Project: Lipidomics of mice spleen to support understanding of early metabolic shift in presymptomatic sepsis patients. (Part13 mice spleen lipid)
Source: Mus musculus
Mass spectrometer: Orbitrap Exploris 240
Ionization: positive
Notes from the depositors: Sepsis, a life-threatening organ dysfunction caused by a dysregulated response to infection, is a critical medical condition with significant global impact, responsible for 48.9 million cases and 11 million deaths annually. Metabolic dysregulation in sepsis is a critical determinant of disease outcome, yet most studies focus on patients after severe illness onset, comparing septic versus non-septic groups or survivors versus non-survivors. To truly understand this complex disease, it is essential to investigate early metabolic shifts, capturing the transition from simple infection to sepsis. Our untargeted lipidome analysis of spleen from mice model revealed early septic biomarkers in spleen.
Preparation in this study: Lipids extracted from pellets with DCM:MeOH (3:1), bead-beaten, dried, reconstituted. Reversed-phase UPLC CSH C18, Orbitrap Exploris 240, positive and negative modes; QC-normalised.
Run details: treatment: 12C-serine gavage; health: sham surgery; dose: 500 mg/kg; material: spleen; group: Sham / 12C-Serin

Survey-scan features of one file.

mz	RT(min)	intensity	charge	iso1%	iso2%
223.064	6.16	8.2e5	-	-	-
371.101	6.17	1.6e6	-	-	-
866.265	6.17	1.5e6	-	-	-
308.026	6.17	1.0e6	-	-	-
227.453	6.17	7.5e5	-	-	-
865.267	6.18	1.2e6	-	-	-
285.010	6.18	9.7e5	-	-	-
225.043	6.18	7.8e5	-	-	-
842.591	6.18	5.8e5	-	-	-
832.584	6.20	1.0e6	1	75	-
876.175	6.20	9.1e5	-	-	-
718.538	6.21	9.4e5	-	-	-
610.188	6.23	3.1e5	-	-	-
432.280	6.23	2.5e5	-	-	-
564.251	6.24	9.7e5	1	42	23
300.145	6.24	4.8e5	-	-	-
719.541	6.24	4.0e5	-	-	-
790.573	6.25	3.0e5	1	34	-
759.565	6.25	2.1e5	-	-	-
519.138	6.26	5.7e5	1	45	-
609.189	6.26	3.5e5	-	-	-
376.295	6.26	2.4e5	-	-	-
350.892	6.26	2.0e5	-	-	-
582.473	6.27	1.7e6	1	41	11
611.188	6.27	2.1e5	-	-	-
751.583	6.28	6.9e5	1	51	-
716.437	6.28	1.8e5	-	-	-
707.169	6.29	8.9e5	-	-	-
563.074	6.29	4.2e5	1	58	-
752.886	6.29	2.0e5	-	-	-
708.170	6.30	7.1e5	1	64	32
758.276	6.30	3.8e5	1	71	61
716.230	6.30	2.4e5	1	62	65
258.098	6.30	1.7e5	-	-	-
579.106	6.32	4.0e5	1	47	37
728.231	6.32	3.7e5	1	74	-
724.514	6.32	2.0e5	-	-	-
802.163	6.32	1.9e5	-	-	-
727.139	6.33	3.4e5	1	43	-
890.575	6.33	2.2e5	-	-	-
866.523	6.33	1.9e5	1	64	-
681.472	6.34	7.0e5	1	42	-
968.260	6.34	3.4e5	1	84	68
841.155	6.34	2.7e5	-	-	-
843.153	6.34	2.2e5	1	64	-
762.561	6.34	1.9e5	-	-	-
801.161	6.34	1.9e5	-	-	-
1011.084	6.34	1.8e5	-	-	-
726.530	6.35	1.5e6	1	45	17
864.229	6.35	1.0e6	1	76	64
740.548	6.35	8.8e5	1	48	16
912.197	6.35	8.6e5	1	77	87
819.172	6.35	7.0e5	-	-	-
804.551	6.35	6.4e5	1	62	-
820.173	6.35	6.1e5	1	72	37
739.526	6.35	3.8e5	-	-	-
940.229	6.35	3.8e5	1	88	75
857.130	6.35	2.7e5	1	75	64
810.601	6.35	1.9e5	-	-	-
729.123	6.35	1.9e5	1	73	47
768.553	6.36	1.7e6	1	47	15
878.240	6.36	2.1e5	1	88	-
842.154	6.37	2.1e5	-	-	-
786.529	6.39	2.4e5	1	51	-
714.507	6.40	3.8e5	1	43	-
987.216	6.40	2.4e5	1	91	49
986.215	6.40	2.3e5	-	-	-
450.431	6.42	6.7e5	1	33	-
856.585	6.45	2.6e5	1	62	22
522.150	6.46	1.2e6	1	47	28
761.201	6.47	6.8e5	1	66	36
654.247	6.47	1.9e5	1	58	-
760.201	6.48	8.2e5	-	-	-
892.257	6.48	3.4e5	1	76	65
519.139	6.49	1.9e5	-	-	-
670.240	6.50	2.7e5	-	-	-
871.569	6.51	5.0e5	-	-	-
629.217	6.51	3.5e5	1	49	-
779.232	6.51	2.0e5	-	-	-
749.257	6.52	2.9e5	-	-	-
594.158	6.53	2.3e5	-	-	-
804.490	6.53	1.9e5	-	-	-
736.240	6.54	2.5e5	-	-	-
512.415	6.54	2.5e5	-	-	-
888.594	6.54	2.5e5	-	-	-
477.002	6.54	2.2e5	-	-	-
791.121	6.54	1.9e5	-	-	-
563.074	6.56	1.6e6	1	45	35
651.145	6.56	1.3e6	-	-	-
716.229	6.56	9.5e5	1	65	43
655.195	6.56	6.3e5	1	63	29
581.104	6.56	4.8e5	1	60	-
475.004	6.56	4.8e5	-	-	-
612.164	6.56	4.8e5	-	-	-
769.140	6.56	3.9e5	1	78	54
593.158	6.56	3.2e5	-	-	-
774.252	6.56	2.2e5	-	-	-
684.203	6.56	1.9e5	-	-	-
758.276	6.57	1.7e6	-	-	-
759.277	6.57	1.3e6	1	72	44
728.230	6.57	1.2e6	1	65	-
652.146	6.57	1.1e6	1	63	35
727.140	6.57	1.0e6	1	42	-
579.106	6.57	9.8e5	-	-	-
845.119	6.57	2.3e5	-	-	-
473.377	6.57	2.3e5	-	-	-
376.396	6.58	6.7e5	-	-	-
580.107	6.58	6.1e5	-	-	-
872.573	6.58	2.7e5	-	-	-
304.300	6.58	2.6e5	-	-	-
727.233	6.58	2.2e5	-	-	-
777.582	6.58	1.7e5	-	-	-
792.576	6.59	1.2e6	1	55	-
775.549	6.59	7.5e5	1	38	-
203.086	6.59	5.4e5	-	-	-
897.585	6.59	2.0e5	1	60	-
520.333	6.59	1.9e5	-	-	-
741.560	6.60	4.0e5	-	-	-
916.194	6.60	3.2e5	-	-	-
476.004	6.60	2.6e5	-	-	-
798.527	6.61	1.4e6	1	45	18
912.197	6.61	1.1e6	1	87	89
812.544	6.61	5.4e5	1	57	-
772.549	6.61	3.3e5	1	60	-
797.530	6.61	3.1e5	-	-	-
970.257	6.61	1.9e5	-	-	-
776.520	6.61	1.7e5	-	-	-
785.606	6.61	1.7e5	-	-	-
730.538	6.62	1.8e6	1	44	17
738.507	6.62	6.2e5	1	56	-
371.241	6.62	5.4e5	-	-	-
740.559	6.62	4.3e5	-	-	-
722.512	6.62	2.9e5	-	-	-
339.289	6.62	2.9e5	-	-	-
836.544	6.62	2.9e5	-	-	-
780.510	6.62	2.7e5	-	-	-
752.522	6.62	2.7e5	-	-	-
856.584	6.62	2.6e5	1	52	-
569.541	6.62	2.5e5	-	-	-
718.580	6.62	2.3e5	-	-	-
338.342	6.62	2.2e5	-	-	-
690.543	6.62	1.9e5	1	51	-
706.539	6.63	9.0e5	1	42	-
746.513	6.63	4.5e5	1	60	-
786.529	6.63	2.5e5	-	-	-
502.293	6.63	2.3e5	-	-	-
786.604	6.63	2.1e5	-	-	-
785.579	6.63	2.1e5	-	-	-
842.591	6.64	4.6e5	1	60	-
401.739	6.64	1.9e5	-	-	-
718.537	6.65	7.1e5	-	-	-
781.557	6.65	3.1e5	-	-	-
770.530	6.65	2.7e5	-	-	-
371.264	6.66	2.1e6	2	45	-
784.577	6.66	1.2e6	-	-	-
858.600	6.66	8.7e5	1	54	19
714.506	6.66	5.0e5	1	48	-
659.490	6.66	4.0e5	2	80	-
814.539	6.66	3.4e5	-	-	-
798.566	6.66	2.8e5	1	43	-
887.564	6.66	2.7e5	-	-	-
391.778	6.66	2.5e5	-	-	-
747.563	6.66	2.4e5	-	-	-
748.529	6.66	2.4e5	-	-	-
986.217	6.66	2.2e5	-	-	-
439.997	6.66	2.1e5	-	-	-
742.041	6.66	1.9e5	-	-	-
767.537	6.66	1.8e5	-	-	-
716.559	6.67	1.3e6	1	41	-
904.591	6.67	1.3e6	1	48	-
824.543	6.67	4.0e5	1	56	-
627.535	6.67	2.6e5	-	-	-
696.498	6.69	6.9e5	1	43	-
730.031	6.69	4.3e5	-	-	-
1000.269	6.69	3.3e5	-	-	-
719.541	6.69	3.1e5	-	-	-
909.548	6.69	2.4e5	1	63	-
771.539	6.69	2.3e5	-	-	-
715.060	6.69	2.1e5	2	95	-
722.548	6.70	1.8e6	2	112	-
780.554	6.70	7.1e5	-	-	-
1001.269	6.70	4.3e5	1	75	48
731.036	6.70	4.1e5	-	-	-
1067.341	6.70	3.8e5	-	-	-
331.248	6.70	3.1e5	-	-	-
803.496	6.70	2.2e5	-	-	-
383.331	6.70	1.8e5	-	-	-
1074.333	6.71	4.2e5	-	-	-
203.081	6.71	3.5e5	-	-	-
774.546	6.71	2.2e5	-	-	-
386.378	6.71	2.1e5	-	-	-
1406.143	6.72	1.2e6	1	76	37
372.102	6.72	2.0e5	-	-	-
911.565	6.72	1.9e5	-	-	-
804.553	6.72	1.9e5	-	-	-
928.591	6.73	1.2e6	1	58	17
787.527	6.73	7.0e5	1	51	-
685.565	6.73	3.1e5	-	-	-
870.479	6.73	3.0e5	-	-	-
741.528	6.74	1.3e6	1	39	17
